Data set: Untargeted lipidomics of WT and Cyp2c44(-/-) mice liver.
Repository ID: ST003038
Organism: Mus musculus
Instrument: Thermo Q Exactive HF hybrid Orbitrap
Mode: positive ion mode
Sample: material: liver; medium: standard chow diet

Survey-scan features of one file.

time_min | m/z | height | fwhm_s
3.60 | 370.258 | 1.1e6 | 8
3.62 | 310.201 | 7.0e6 | 7
3.62 | 500.277 | 3.4e6 | 8
3.62 | 358.295 | 2.9e6 | 11
3.62 | 237.112 | 1.0e6 | 8
3.64 | 325.274 | 2.1e6 | 8
3.64 | 277.180 | 1.3e6 | 10
3.66 | 327.232 | 2.8e6 | 9
3.66 | 427.269 | 1.8e6 | 16
3.66 | 384.310 | 1.7e6 | 10
3.66 | 367.284 | 1.5e6 | 8
3.66 | 328.248 | 1.2e6 | 9
3.68 | 211.109 | 1.3e6 | 7
3.70 | 309.279 | 3.8e6 | 8
3.70 | 327.290 | 1.0e6 | 9
3.72 | 369.227 | 2.3e6 | 10
3.72 | 398.326 | 2.3e6 | 10
3.73 | 313.144 | 1.7e6 | 7
3.73 | 476.278 | 1.5e6 | 7
3.73 | 381.300 | 1.0e6 | 11
3.75 | 330.264 | 2.0e6 | 11
3.79 | 279.232 | 8.6e6 | 13
3.81 | 468.308 | 8.7e6 | 7
3.81 | 343.227 | 6.5e6 | 7
3.81 | 319.227 | 1.6e6 | 11
3.81 | 388.321 | 1.2e6 | 7
3.84 | 434.236 | 3.4e6 | 7
3.84 | 451.262 | 1.5e6 | 7
3.86 | 327.232 | 3.8e6 | 8
3.86 | 544.339 | 1.4e6 | 7
3.86 | 340.230 | 1.2e6 | 7
3.88 | 884.596 | 1.1e6 | 5
3.90 | 342.300 | 5.3e6 | 9
3.90 | 303.232 | 4.6e6 | 7
3.90 | 317.209 | 3.6e6 | 4
3.90 | 314.305 | 3.5e6 | 8
3.90 | 840.570 | 2.4e6 | 5
3.90 | 364.321 | 2.1e6 | 8
3.90 | 325.274 | 1.7e6 | 8
3.92 | 416.337 | 6.2e6 | 14
3.92 | 277.216 | 4.6e6 | 6
3.93 | 796.542 | 3.6e6 | 5
3.93 | 884.543 | 1.6e6 | 5
3.93 | 568.100 | 1.4e6 | 7
3.93 | 817.473 | 1.3e6 | 4
3.93 | 886.556 | 1.3e6 | 5
3.93 | 370.258 | 1.1e6 | 9
3.95 | 606.295 | 6.7e6 | 7
3.95 | 1157.652 | 1.0e6 | 6
3.97 | 752.516 | 5.3e6 | 5
3.99 | 773.445 | 1.4e6 | 5
3.99 | 568.242 | 1.1e6 | 6
4.01 | 708.490 | 9.0e6 | 5
4.01 | 729.420 | 2.2e6 | 5
4.02 | 388.251 | 1.8e6 | 6
4.02 | 299.258 | 1.4e6 | 7
4.02 | 713.446 | 1.0e6 | 5
4.04 | 279.159 | 9.0e6 | 6
4.04 | 398.326 | 4.8e6 | 11
4.04 | 360.310 | 4.4e6 | 7
4.04 | 258.279 | 2.7e6 | 7
4.04 | 685.393 | 2.7e6 | 6
4.04 | 285.221 | 2.2e6 | 7
4.04 | 669.419 | 1.7e6 | 5
4.04 | 405.278 | 1.6e6 | 5
4.04 | 378.248 | 1.5e6 | 7
4.08 | 641.367 | 3.1e6 | 5
4.08 | 548.273 | 2.6e6 | 7
4.08 | 625.393 | 2.1e6 | 4
4.08 | 399.250 | 1.2e6 | 5
4.09 | 472.342 | 5.6e6 | 6
4.09 | 385.273 | 4.5e6 | 6
4.09 | 1576.861 | 1.4e6 | 5
4.11 | 314.305 | 5.1e6 | 7
4.11 | 597.340 | 4.0e6 | 5
4.11 | 581.365 | 2.0e6 | 4
4.11 | 374.290 | 2.0e6 | 12
4.11 | 1019.609 | 1.9e6 | 5
4.11 | 354.300 | 1.5e6 | 6
4.11 | 516.304 | 1.1e6 | 4
4.13 | 554.321 | 1.9e6 | 6
4.13 | 537.340 | 1.6e6 | 5
4.13 | 860.542 | 1.0e6 | 4
4.15 | 566.321 | 7.8e6 | 7
4.15 | 1093.624 | 3.6e6 | 5
4.15 | 277.216 | 3.5e6 | 6
4.15 | 582.295 | 2.9e6 | 7
4.15 | 553.312 | 2.7e6 | 5
4.15 | 1037.657 | 1.7e6 | 5
4.18 | 488.358 | 8.7e6 | 5
4.18 | 590.321 | 7.8e6 | 6
4.18 | 1135.671 | 4.5e6 | 4
4.18 | 606.295 | 2.8e6 | 6
4.18 | 584.370 | 1.6e6 | 6
4.20 | 337.273 | 4.0e6 | 12
4.20 | 509.288 | 2.2e6 | 5
4.20 | 493.312 | 1.6e6 | 5
4.20 | 345.242 | 1.2e6 | 6
4.22 | 444.331 | 5.2e6 | 5
4.22 | 1063.672 | 5.0e6 | 4
